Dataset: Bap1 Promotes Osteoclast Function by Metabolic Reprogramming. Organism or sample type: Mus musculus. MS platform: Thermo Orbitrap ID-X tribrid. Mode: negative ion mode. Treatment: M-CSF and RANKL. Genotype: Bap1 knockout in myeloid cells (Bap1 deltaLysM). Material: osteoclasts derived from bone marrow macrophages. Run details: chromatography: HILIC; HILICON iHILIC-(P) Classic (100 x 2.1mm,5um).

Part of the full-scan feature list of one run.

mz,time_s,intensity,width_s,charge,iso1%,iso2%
98.025,11,3.7e4,11,1,4,-
123.902,11,2.0e4,17,-,-,-
134.047,11,1.5e4,6,-,-,-
121.041,11,1.4e4,34,-,-,-
93.035,11,1.1e4,8,-,-,-
137.024,11,1.1e4,6,-,-,-
85.004,11,8.8e3,15,-,-,-
125.900,11,7.4e3,6,-,-,-
270.813,11,6.7e3,10,-,-,-
135.045,11,6.6e3,38,-,-,-
103.015,11,5.7e3,8,-,-,-
103.004,11,5.2e3,6,-,-,-
125.899,11,4.8e3,15,-,-,-
94.030,11,4.1e3,38,-,-,-
131.035,11,3.4e3,38,-,-,-
115.004,11,2.9e3,8,-,-,-
125.024,11,2.9e3,34,-,-,-
157.052,11,2.7e3,8,-,-,-
113.024,11,2.6e3,38,-,-,-
108.046,11,2.5e3,38,-,-,-
127.897,11,2.4e3,21,-,-,-
107.050,11,2.3e3,23,-,-,-
118.030,11,2.3e3,36,-,-,-
126.056,11,2.1e3,30,-,-,-
141.092,11,2.0e3,34,-,-,-
108.057,11,2.0e3,8,-,-,-
245.094,11,2.0e3,36,-,-,-
140.035,11,1.9e3,36,-,-,-
165.067,11,1.8e3,38,-,-,-
172.063,11,1.8e3,34,-,-,-
162.056,11,1.8e3,15,-,-,-
162.031,11,1.7e3,6,-,-,-
141.067,11,1.6e3,36,-,-,-
97.030,11,1.5e3,30,-,-,-
156.057,11,1.5e3,36,-,-,-
152.035,11,1.5e3,36,-,-,-
158.036,11,1.4e3,19,-,-,-
213.113,11,1.3e3,34,-,-,-
132.929,13,2.1e4,8,-,-,-
80.965,13,1.9e4,10,-,-,-
74.025,13,1.9e4,13,-,-,-
93.002,13,1.7e4,28,-,-,-
99.926,13,1.5e4,10,-,-,-
91.040,13,6.6e3,38,-,-,-
146.926,13,6.2e3,17,-,-,-
136.040,13,4.4e3,38,-,-,-
101.061,13,3.6e3,36,-,-,-
141.021,13,2.7e3,25,-,-,-
71.014,13,2.5e3,38,-,-,-
164.035,13,2.3e3,38,-,-,-
144.057,13,2.1e3,36,-,-,-
129.092,13,2.0e3,36,-,-,-
203.869,13,1.9e3,9,-,-,-
129.039,13,1.8e3,38,-,-,-
141.056,13,1.4e3,32,-,-,-
205.867,13,1.4e3,13,-,-,-
125.061,13,1.3e3,30,-,-,-
130.931,15,4.7e4,11,-,-,-
95.980,15,3.9e4,13,-,-,-
76.970,15,3.6e4,38,-,-,-
93.010,15,2.9e4,13,-,-,-
116.934,15,2.8e4,15,-,-,-
87.009,15,1.3e4,9,-,-,-
75.009,15,1.1e4,32,-,-,-
120.057,15,4.2e3,38,-,-,-
440.873,15,3.0e3,19,-,-,-
115.076,15,2.6e3,38,-,-,-
201.077,15,2.0e3,34,-,-,-
99.009,15,1.9e3,34,-,-,-
255.241,15,1.6e3,21,-,-,-
134.973,15,1.6e3,21,-,-,-
379.909,15,1.6e3,32,-,-,-
144.030,15,1.6e3,32,-,-,-
203.093,15,1.5e3,36,-,-,-
312.823,15,1.4e3,17,-,-,-
137.061,15,1.3e3,34,-,-,-
168.050,17,4.0e3,36,-,-,-
151.051,17,2.1e3,38,-,-,-
210.932,17,1.6e3,32,-,-,-
112.052,19,3.4e4,13,1,5,-
154.947,19,2.3e4,13,-,-,-
255.225,19,1.8e3,15,-,-,-
141.019,19,1.3e3,15,-,-,-
128.035,21,3.3e4,15,-,-,-
132.929,21,1.4e4,8,-,-,-
111.045,21,2.3e3,36,-,-,-
156.067,21,2.2e3,38,-,-,-
170.082,21,1.9e3,34,-,-,-
160.062,21,1.4e3,34,-,-,-
99.020,22,2.2e4,21,-,-,-
258.921,22,1.5e4,36,-,-,-
116.035,22,1.0e4,40,-,-,-
80.965,22,1.0e4,19,-,-,-
169.098,22,8.5e3,38,-,-,-
235.954,22,8.2e3,34,-,-,-
123.056,22,5.3e3,38,-,-,-
127.015,22,4.8e3,38,-,-,-
118.051,22,4.0e3,38,-,-,-
169.087,22,2.7e3,38,-,-,-
129.031,22,2.1e3,38,-,-,-
156.999,22,2.0e3,34,-,-,-
220.936,22,1.9e3,34,-,-,-
199.954,22,1.6e3,32,-,-,-
189.077,22,1.5e3,19,-,-,-
517.853,22,1.4e3,15,-,-,-
139.076,22,1.4e3,34,-,-,-
135.051,22,1.3e3,36,-,-,-
439.875,22,1.3e3,28,-,-,-
275.936,24,3.6e3,34,-,-,-
380.904,24,2.8e3,21,-,-,-
197.958,24,2.7e3,36,-,-,-
119.035,24,2.7e3,38,-,-,-
156.041,24,2.4e3,38,-,-,-
111.009,24,1.8e3,36,-,-,-
152.072,24,1.6e3,38,-,-,-
109.942,24,1.6e3,38,-,-,-
213.077,24,1.5e3,23,-,-,-
302.928,24,1.5e3,27,-,-,-
135.971,26,4.7e3,40,-,-,-
585.340,26,2.4e3,32,-,-,-
292.892,26,1.5e3,25,-,-,-
154.947,28,2.7e4,9,-,-,-
172.958,28,2.7e4,38,-,-,-
276.932,28,1.5e4,36,-,-,-
336.899,28,1.4e4,36,-,-,-
232.925,28,5.3e3,36,-,-,-
142.051,28,5.1e3,38,-,-,-
124.040,28,5.1e3,38,-,-,-
173.497,28,4.3e3,34,-,-,-
335.902,28,4.0e3,28,-,-,-
154.087,28,3.8e3,36,-,-,-
298.914,28,3.7e3,34,-,-,-
299.202,28,3.7e3,15,-,-,-
242.176,28,3.6e3,36,-,-,-
146.025,28,3.0e3,36,-,-,-
277.932,28,2.7e3,32,-,-,-
338.896,28,2.3e3,28,-,-,-
215.056,28,2.3e3,27,-,-,-
194.940,28,2.2e3,34,-,-,-
241.108,28,2.2e3,36,-,-,-
306.077,28,1.9e3,25,-,-,-
115.921,28,1.8e3,34,-,-,-
280.903,28,1.7e3,34,-,-,-
172.098,28,1.5e3,15,-,-,-
227.166,28,1.4e3,36,-,-,-
184.062,28,1.4e3,34,-,-,-
91.030,30,2.5e4,23,-,-,-
110.025,30,4.2e3,38,-,-,-
155.947,30,3.0e3,34,-,-,-
146.046,30,2.9e3,38,-,-,-
301.217,30,1.8e3,19,-,-,-
227.093,30,1.6e3,34,-,-,-
242.962,30,1.6e3,28,-,-,-
138.020,30,1.4e3,38,-,-,-
270.889,30,1.4e3,21,-,-,-
169.062,30,1.3e3,34,-,-,-
99.020,32,2.0e4,13,-,-,-
158.082,32,2.4e3,36,-,-,-
379.910,32,1.6e3,9,-,-,-
154.051,32,1.4e3,36,-,-,-
83.025,34,3.5e4,30,-,-,-
337.899,34,3.0e3,13,-,-,-
173.957,34,2.3e3,34,-,-,-
187.061,34,1.6e3,38,-,-,-
470.010,34,1.3e3,30,-,-,-
117.929,36,1.2e4,13,-,-,-
208.935,36,4.2e3,34,-,-,-
257.925,36,4.0e3,34,-,-,-
440.874,36,3.7e3,13,-,-,-
122.025,36,3.0e3,38,-,-,-
196.903,36,2.8e3,34,-,-,-
173.046,36,2.6e3,36,-,-,-
97.066,36,2.5e3,36,-,-,-
138.988,36,2.1e3,34,-,-,-
518.852,36,2.0e3,19,-,-,-
439.877,36,2.0e3,27,-,-,-
87.004,36,1.8e3,34,-,-,-
245.104,36,1.7e3,34,-,-,-
68.996,36,1.7e3,38,-,-,-
260.918,36,1.6e3,32,-,-,-
216.854,36,1.5e3,21,-,-,-
184.098,36,1.5e3,34,-,-,-
272.884,38,2.6e4,34,-,-,-
98.025,38,1.9e4,15,-,-,-
96.978,38,1.8e4,17,-,-,-
116.934,38,1.8e4,10,-,-,-
198.954,38,1.1e4,38,-,-,-
99.045,38,4.9e3,38,-,-,-
273.883,38,4.7e3,32,-,-,-
585.346,38,3.5e3,9,-,-,-
118.927,38,3.2e3,36,-,-,-
380.906,38,2.7e3,32,-,-,-
259.921,38,2.1e3,32,-,-,-
113.989,38,1.6e3,34,-,-,-
122.061,38,1.5e3,36,-,-,-
95.980,40,3.6e4,11,-,-,-
99.926,40,2.5e4,13,-,-,-
170.997,40,8.4e3,36,-,-,-
337.898,40,2.7e3,30,-,-,-
112.999,40,2.4e3,38,-,-,-
